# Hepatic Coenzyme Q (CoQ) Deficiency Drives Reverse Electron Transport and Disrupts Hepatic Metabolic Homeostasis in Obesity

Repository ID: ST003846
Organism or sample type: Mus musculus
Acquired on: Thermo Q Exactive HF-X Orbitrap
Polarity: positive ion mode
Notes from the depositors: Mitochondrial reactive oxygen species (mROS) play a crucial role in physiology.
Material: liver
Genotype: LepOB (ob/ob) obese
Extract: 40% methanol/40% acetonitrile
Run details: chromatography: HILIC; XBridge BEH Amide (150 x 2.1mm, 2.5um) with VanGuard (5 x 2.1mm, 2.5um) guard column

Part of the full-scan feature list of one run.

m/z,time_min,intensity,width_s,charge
192.845,2.65,1.0e5,18,-
190.848,2.65,1.0e5,18,-
304.212,2.65,8.5e4,6,-
250.804,2.65,7.9e4,19,-
197.961,2.65,6.7e4,23,-
248.807,2.65,6.0e4,18,-
319.165,2.65,5.8e4,7,-
222.112,2.65,4.4e4,20,-
316.212,2.65,3.9e4,12,-
252.801,2.65,3.8e4,16,-
194.843,2.65,3.1e4,18,-
231.875,2.65,3.1e4,16,-
306.765,2.65,2.9e4,16,-
233.872,2.65,2.9e4,16,-
258.170,2.65,2.8e4,7,-
330.137,2.65,2.2e4,15,-
172.097,2.65,1.5e4,27,-
424.680,2.65,1.4e4,16,-
263.139,2.65,1.4e4,8,-
280.154,2.67,1.4e5,7,-
122.082,2.67,1.2e5,20,-
113.035,2.67,8.0e4,6,-
136.048,2.67,5.3e4,7,-
192.050,2.67,2.6e4,11,-
577.281,2.67,2.5e4,8,1
243.134,2.67,1.5e4,14,-
115.064,2.67,1.5e4,6,-
343.772,2.67,1.4e4,10,-
216.940,2.67,1.3e4,12,-
173.916,2.70,1.6e5,15,-
377.146,2.70,4.3e4,6,-
134.887,2.70,3.6e4,14,-
268.882,2.70,2.6e4,9,-
191.927,2.70,2.2e4,14,-
337.143,2.70,2.2e4,10,-
264.054,2.70,1.9e4,9,-
716.026,2.70,1.6e4,6,-
720.020,2.70,1.4e4,6,-
283.816,2.70,1.3e4,10,-
168.961,2.72,1.2e5,9,-
174.995,2.72,9.6e4,10,-
132.984,2.72,7.7e4,9,-
170.958,2.72,7.3e4,9,-
713.067,2.72,5.1e4,6,-
198.011,2.72,4.8e4,9,-
715.064,2.72,4.1e4,6,-
711.070,2.72,3.8e4,6,-
133.968,2.72,3.5e4,10,-
176.992,2.72,3.2e4,10,-
266.884,2.72,2.6e4,9,-
717.061,2.72,2.5e4,6,-
134.981,2.72,2.4e4,9,-
188.968,2.72,2.0e4,9,-
343.006,2.72,2.0e4,6,-
200.008,2.72,1.8e4,6,-
273.947,2.72,1.7e4,15,-
718.023,2.72,1.6e4,6,-
130.087,2.72,1.5e4,30,-
193.924,2.72,1.4e4,12,-
345.003,2.72,1.4e4,6,-
117.955,2.74,1.2e5,9,-
186.971,2.74,3.2e4,7,-
224.077,2.74,2.3e4,10,-
104.071,2.74,2.1e4,20,-
206.067,2.74,1.9e4,22,-
177.910,2.74,1.8e4,15,-
285.813,2.74,1.7e4,9,-
150.995,2.74,1.7e4,9,-
175.913,2.77,1.2e5,14,-
132.890,2.77,5.4e4,15,-
214.943,2.77,1.7e4,16,-
175.955,2.77,1.6e4,18,-
98.072,2.77,1.5e4,6,-
368.718,2.79,2.2e4,6,-
174.945,2.79,1.6e4,20,-
200.139,2.81,4.8e4,7,-
214.893,2.81,3.0e4,6,-
155.950,2.81,1.8e4,6,-
127.073,2.81,1.5e4,9,-
164.068,2.81,1.5e4,9,-
196.927,2.84,3.7e4,6,-
141.999,2.84,3.3e4,6,-
278.930,2.84,1.9e4,6,-
114.924,2.84,1.5e4,9,-
268.152,2.86,2.9e4,15,-
229.155,2.86,1.6e4,10,-
170.970,2.89,8.6e4,8,-
444.080,2.89,6.7e4,8,1
155.054,2.89,2.8e4,6,-
160.108,2.89,2.6e4,11,-
520.066,2.89,2.2e4,5,-
205.980,2.89,2.1e4,6,-
168.150,2.89,1.5e4,80,-
240.102,2.91,1.2e5,8,1
260.974,2.91,1.9e4,5,-
178.134,2.91,1.7e4,13,-
231.084,2.91,1.4e4,14,-
257.019,2.93,1.6e5,7,-
247.043,2.93,1.3e5,13,-
279.001,2.93,9.6e4,7,-
